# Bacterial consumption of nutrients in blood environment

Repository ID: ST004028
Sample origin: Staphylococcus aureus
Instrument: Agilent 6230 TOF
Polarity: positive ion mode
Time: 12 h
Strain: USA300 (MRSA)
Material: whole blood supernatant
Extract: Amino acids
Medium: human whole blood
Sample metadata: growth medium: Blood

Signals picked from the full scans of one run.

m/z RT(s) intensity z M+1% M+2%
431.176 308 1.5e4 - - -
1118.470 308 1.2e4 1 63 -
322.194 308 1.0e4 - - -
204.040 308 8.5e3 - - -
850.567 308 8.2e3 - - -
763.581 308 7.9e3 - - -
1096.494 308 7.7e3 - - -
556.437 308 7.5e3 - - -
719.513 308 7.1e3 - - -
664.451 308 6.7e3 - - -
176.093 309 3.4e4 - - -
680.488 309 3.1e4 1 47 -
252.114 309 3.0e4 - - -
328.287 309 2.8e4 - - -
624.372 309 2.1e4 1 52 -
264.151 309 1.6e4 - - -
561.235 309 1.5e4 - - -
828.540 309 1.4e4 1 60 -
772.593 309 1.3e4 1 48 -
532.237 309 1.2e4 - - -
227.084 309 1.1e4 - - -
370.175 309 9.5e3 - - -
632.201 309 8.0e3 - - -
556.362 309 7.9e3 - - -
116.059 309 7.7e3 - - -
202.145 309 7.7e3 - - -
636.423 309 7.5e3 - - -
798.541 310 3.9e4 1 47 -
824.556 310 3.1e4 1 48 23
226.146 310 2.8e4 - - -
212.134 310 2.0e4 - - -
836.609 310 1.0e4 - - -
823.549 310 7.5e3 - - -
192.087 311 3.6e4 - - -
744.587 311 2.0e4 1 51 -
310.128 311 1.2e4 - - -
746.571 311 9.9e3 - - -
549.413 311 7.8e3 - - -
684.265 311 7.6e3 - - -
871.319 312 2.2e4 1 40 -
272.262 312 1.2e4 - - -
282.128 312 1.1e4 - - -
229.093 312 1.0e4 - - -
304.155 312 9.4e3 - - -
385.168 312 8.3e3 - - -
413.279 312 8.1e3 - - -
706.260 312 8.1e3 - - -
551.380 312 8.0e3 - - -
505.219 312 7.7e3 - - -
497.248 312 7.2e3 - - -
800.275 312 6.8e3 - - -
280.145 313 3.8e4 - - -
209.105 313 3.0e4 - - -
136.068 313 2.5e4 - - -
149.063 313 2.2e4 - - -
297.064 313 1.9e4 - - -
165.057 313 1.7e4 - - -
767.563 313 1.1e4 - - -
286.276 313 1.0e4 - - -
526.247 313 8.3e3 - - -
800.545 313 8.3e3 - - -
537.870 313 7.8e3 - - -
220.042 313 7.7e3 - - -
136.044 314 4.0e4 - - -
739.518 314 3.6e4 1 46 -
751.571 314 2.5e4 1 52 25
848.304 314 2.4e4 1 43 -
210.112 314 1.6e4 - - -
549.083 314 1.4e4 - - -
1073.707 314 1.4e4 1 70 59
119.016 314 1.2e4 - - -
418.374 314 1.2e4 - - -
202.218 314 1.0e4 - - -
539.380 314 8.9e3 - - -
281.154 314 8.8e3 - - -
136.129 314 8.1e3 - - -
250.174 314 7.9e3 - - -
316.144 315 3.5e4 - - -
741.532 315 3.3e4 - - -
493.285 315 3.1e4 1 38 -
727.567 315 2.4e4 - - -
515.285 315 1.9e4 - - -
490.225 315 1.8e4 - - -
742.552 315 1.6e4 - - -
399.249 315 1.1e4 - - -
193.091 315 1.1e4 - - -
339.206 315 1.0e4 - - -
444.332 315 8.3e3 - - -
466.343 315 7.0e3 - - -
514.290 316 4.1e4 - - -
689.560 316 3.9e4 1 47 -
133.032 316 3.5e4 - - -
536.277 316 2.8e4 1 38 -
192.159 316 2.8e4 - - -
673.530 316 2.6e4 1 44 -
189.089 316 2.1e4 - - -
508.380 316 2.0e4 - - -
197.124 316 2.0e4 - - -
56.050 316 1.7e4 - - -
526.413 316 1.6e4 - - -
427.260 316 1.6e4 - - -
716.397 316 1.4e4 - - -
246.244 316 1.2e4 - - -
498.251 316 1.0e4 - - -
798.330 316 1.0e4 - - -
713.507 316 9.7e3 - - -
728.557 316 8.2e3 - - -
699.536 316 8.0e3 - - -
466.237 316 7.6e3 - - -
717.378 316 7.5e3 - - -
388.259 316 7.5e3 - - -
361.209 317 4.2e4 - - -
55.054 317 3.7e4 - - -
449.243 317 3.5e4 - - -
57.060 317 1.8e4 - - -
411.259 317 1.8e4 - - -
572.363 317 1.7e4 - - -
568.341 317 1.7e4 - - -
646.507 317 1.6e4 - - -
591.319 317 1.6e4 - - -
435.212 317 1.4e4 - - -
522.359 317 1.4e4 - - -
492.270 317 1.3e4 - - -
545.352 317 1.3e4 - - -
450.254 317 1.2e4 - - -
394.247 317 1.2e4 - - -
416.297 317 1.1e4 - - -
314.232 317 1.0e4 - - -
570.354 317 1.0e4 - - -
578.390 317 9.7e3 - - -
397.218 317 9.7e3 - - -
591.395 317 8.9e3 - - -
677.338 317 7.2e3 - - -
586.283 317 6.7e3 - - -
433.246 318 3.6e4 1 38 -
544.341 318 3.2e4 - - -
202.123 318 2.3e4 - - -
316.213 318 1.3e4 - - -
235.097 318 1.2e4 - - -
881.345 318 1.1e4 - - -
129.066 318 9.3e3 - - -
235.137 318 8.7e3 - - -
592.351 318 7.6e3 - - -
416.051 318 7.6e3 - - -
483.266 318 7.3e3 - - -
142.101 318 7.1e3 - - -
161.097 319 3.7e4 - - -
277.110 319 3.6e4 - - -
259.156 319 3.6e4 - - -
271.156 319 2.3e4 - - -
711.541 319 2.1e4 1 44 -
290.165 319 2.1e4 - - -
650.455 319 1.9e4 1 40 -
312.218 319 1.5e4 - - -
695.508 319 1.4e4 - - -
217.121 319 1.1e4 - - -
239.226 319 8.4e3 - - -
156.139 319 8.2e3 - - -
566.326 320 2.8e4 1 39 -
263.091 320 2.2e4 - - -
659.414 320 2.2e4 - - -
154.021 320 1.6e4 - - -
299.091 320 1.5e4 - - -
895.623 320 1.3e4 - - -
848.543 320 1.0e4 - - -
575.404 320 7.9e3 - - -
144.983 321 3.8e4 - - -
291.050 321 3.3e4 - - -
250.227 321 2.3e4 - - -
256.181 321 2.3e4 - - -
112.087 321 1.6e4 - - -
850.558 321 8.8e3 - - -
224.177 322 3.9e4 - - -
185.111 322 3.9e4 1 21 -
204.039 322 3.5e4 - - -
193.171 322 3.3e4 - - -
272.027 322 3.2e4 - - -
203.081 322 2.7e4 - - -
213.143 322 2.2e4 - - -
298.028 322 2.2e4 - - -
70.065 322 1.8e4 - - -
240.155 322 1.6e4 - - -
141.137 322 1.5e4 - - -
183.098 322 1.5e4 - - -
230.041 322 1.4e4 - - -
238.142 322 1.4e4 - - -
793.545 322 1.3e4 - - -
183.164 323 4.1e4 - - -
540.320 323 1.5e4 - - -
137.106 323 1.1e4 - - -
736.543 323 8.6e3 - - -
55.029 324 2.4e4 - - -
135.092 324 8.9e3 - - -
135.119 324 8.5e3 - - -
378.197 325 1.6e4 - - -
80.049 326 1.2e4 - - -
88.110 326 1.0e4 - - -
409.192 327 6.8e3 - - -
87.092 328 3.6e4 - - -
121.016 328 1.8e4 - - -
128.108 328 1.3e4 - - -
400.313 329 7.8e3 - - -
179.094 330 3.5e4 - - -
132.075 330 3.3e4 - - -
1042.798 331 2.9e4 - - -
147.074 331 1.7e4 - - -
60.060 332 3.6e4 - - -
108.080 332 1.7e4 - - -
502.336 332 9.8e3 - - -
940.819 332 8.2e3 - - -
974.812 333 3.3e4 - - -
267.981 333 2.9e4 - - -
458.383 333 7.8e3 - - -
1076.792 333 7.4e3 - - -
906.825 334 3.6e4 1 17 -
791.532 334 7.1e3 1 44 -
60.078 335 2.9e4 - - -
1178.771 335 2.4e4 1 21 -
1008.805 335 8.3e3 - - -
1144.779 335 6.7e3 - - -
241.021 336 2.4e4 - - -
1110.785 338 2.5e4 - - -
284.996 338 1.4e4 - - -
682.330 340 2.5e4 1 35 -
568.339 340 1.7e4 1 35 -
634.312 340 1.7e4 1 35 -
839.843 341 7.6e3 1 44 -
872.832 341 7.5e3 - - -
680.314 344 1.5e4 1 36 -
748.301 344 7.5e3 - - -
612.327 345 4.1e4 1 31 -
352.984 345 1.2e4 - - -
179.095 346 3.5e4 - - -
431.922 348 6.8e3 1 42 -
335.969 350 2.5e4 - - -
746.289 350 9.0e3 1 39 -
678.301 351 1.8e4 1 35 -
258.036 352 2.0e4 - - -
207.209 354 1.7e4 - - -
502.334 354 1.1e4 1 38 -
534.303 354 9.6e3 1 30 -
590.325 354 6.9e3 - - -
722.286 355 3.7e4 1 34 11
790.274 355 2.0e4 1 36 -
994.232 355 7.4e3 1 32 -
217.009 356 3.3e4 - - -
858.259 356 1.3e4 1 37 -
926.246 356 1.0e4 1 36 -
516.303 361 1.6e4 - - -
682.330 363 2.5e4 1 36 -
634.312 363 1.6e4 1 36 -
818.315 363 7.2e3 1 38 -
568.339 364 1.8e4 1 32 -
750.313 364 1.6e4 1 31 -
490.222 367 7.2e3 - - -
680.314 368 1.7e4 1 34 -
522.357 368 1.5e4 1 32 -
269.106 368 9.5e3 - - -
748.301 368 8.3e3 - - -
504.315 368 8.2e3 1 40 -
530.358 369 9.8e3 - - -
116.071 370 1.7e4 - - -
532.352 372 1.5e4 1 38 -
490.290 374 1.5e4 1 32 -
165.111 374 6.7e3 - - -
678.301 375 2.2e4 1 30 -
746.290 377 1.1e4 1 40 -
207.209 378 1.8e4 - - -
174.035 379 1.3e4 - - -
534.302 379 8.9e3 - - -
90.055 380 7.2e3 - - -
322.188 380 6.8e3 - - -
790.273 381 2.5e4 1 30 -
858.259 381 1.5e4 1 36 -
926.246 381 1.0e4 - - -
994.232 381 7.5e3 - - -
540.316 383 6.9e3 - - -
516.301 387 1.9e4 1 35 -
133.007 390 1.1e4 - - -
575.416 390 1.1e4 - - -
517.365 390 7.8e3 - - -
499.909 390 6.7e3 - - -
1016.798 391 6.8e3 - - -
141.088 392 1.1e4 - - -
540.892 392 1.0e4 - - -
680.491 392 8.0e3 - - -
559.520 393 2.0e4 - - -
400.315 393 1.0e4 - - -
464.232 393 9.6e3 2 40 -
138.049 394 2.8e4 - - -
532.217 394 1.3e4 2 44 -
194.109 394 1.0e4 - - -
444.340 394 8.5e3 - - -
532.386 394 7.9e3 3 72 -
744.853 394 6.9e3 - - -
837.467 395 2.8e4 1 50 17
498.222 395 2.4e4 2 45 -
396.242 395 9.4e3 2 50 -
430.241 396 2.0e4 - - -
530.361 396 9.5e3 - - -
408.314 396 7.6e3 - - -
430.736 396 7.2e3 - - -
1084.785 396 6.8e3 - - -
207.064 397 3.7e4 - - -
169.087 397 1.3e4 - - -
608.879 397 1.2e4 - - -
261.136 397 1.2e4 - - -
385.161 397 6.7e3 - - -
429.320 398 1.3e4 - - -
458.376 398 7.8e3 - - -
125.062 399 1.1e4 - - -
413.313 399 8.3e3 - - -
566.210 399 7.5e3 - - -
413.320 400 9.4e3 - - -
270.195 400 9.4e3 - - -
215.130 400 9.2e3 - - -
948.812 400 7.3e3 - - -
880.825 400 7.3e3 - - -
501.378 400 7.3e3 - - -
349.188 400 7.3e3 - - -
295.154 400 7.2e3 - - -
165.110 400 6.7e3 - - -
488.366 400 6.7e3 - - -
154.060 401 1.7e4 - - -
490.292 401 1.5e4 1 33 -
560.524 401 9.7e3 - - -
488.877 401 6.7e3 - - -
355.285 402 2.0e4 1 24 -
490.221 402 7.6e3 - - -
385.295 403 1.2e4 - - -
305.164 403 9.6e3 - - -
538.390 404 8.9e3 - - -
457.351 404 8.8e3 - - -
341.268 404 7.3e3 - - -
217.111 406 1.7e4 - - -
619.439 406 8.2e3 - - -
466.336 407 7.2e3 - - -
83.060 408 2.0e4 - - -
204.127 409 7.5e3 - - -
60.068 410 3.9e4 - - -
152.070 410 2.6e4 - - -
435.205 410 1.2e4 - - -
541.250 410 7.6e3 - - -
504.344 411 1.4e4 1 38 -
152.023 412 1.5e4 - - -
341.266 413 6.9e3 - - -
1058.772 414 9.5e3 - - -
1126.760 414 9.0e3 - - -
990.786 415 1.1e4 - - -
270.197 415 6.7e3 - - -
322.190 416 7.6e3 - - -
399.249 417 9.1e3 - - -
1194.746 418 7.7e3 - - -
922.799 419 1.2e4 - - -
566.211 419 6.8e3 - - -
905.455 420 8.3e3 1 54 -
837.468 421 3.2e4 1 49 15
90.092 421 2.4e4 - - -
718.839 422 1.7e4 - - -
490.225 423 7.4e3 - - -
582.866 424 2.0e4 - - -
854.813 425 1.4e4 - - -
116.071 427 3.3e4 - - -
786.826 427 1.4e4 - - -
650.853 428 1.6e4 - - -
497.255 429 6.8e3 - - -
1142.732 429 6.7e3 - - -
116.106 430 1.2e4 - - -
446.892 434 2.8e4 - - -
147.074 434 1.2e4 - - -
1006.760 436 7.5e3 - - -
147.077 438 1.2e4 - - -
293.175 438 6.7e3 - - -
459.316 439 7.9e3 - - -
365.172 442 7.3e3 - - -
1074.746 443 7.4e3 - - -
514.879 447 2.2e4 - - -
129.067 447 1.0e4 - - -
147.075 449 1.2e4 - - -
870.787 450 1.0e4 - - -
938.773 452 8.3e3 - - -
202.185 455 1.2e4 - - -
734.813 456 1.2e4 - - -
472.114 457 8.0e3 - - -
802.800 458 9.8e3 - - -
310.918 461 3.6e4 - - -
378.905 461 3.1e4 - - -
265.176 461 1.0e4 - - -
311.137 461 6.7e3 - - -
415.049 462 3.3e4 - - -
530.854 462 1.5e4 - - -
666.827 462 1.1e4 - - -
954.747 463 7.0e3 - - -
147.079 464 1.2e4 - - -
277.113 465 7.3e3 - - -
818.774 466 7.3e3 - - -
516.249 469 2.3e4 - - -
473.109 469 2.1e4 - - -
598.840 469 1.3e4 - - -
200.069 474 8.0e3 - - -
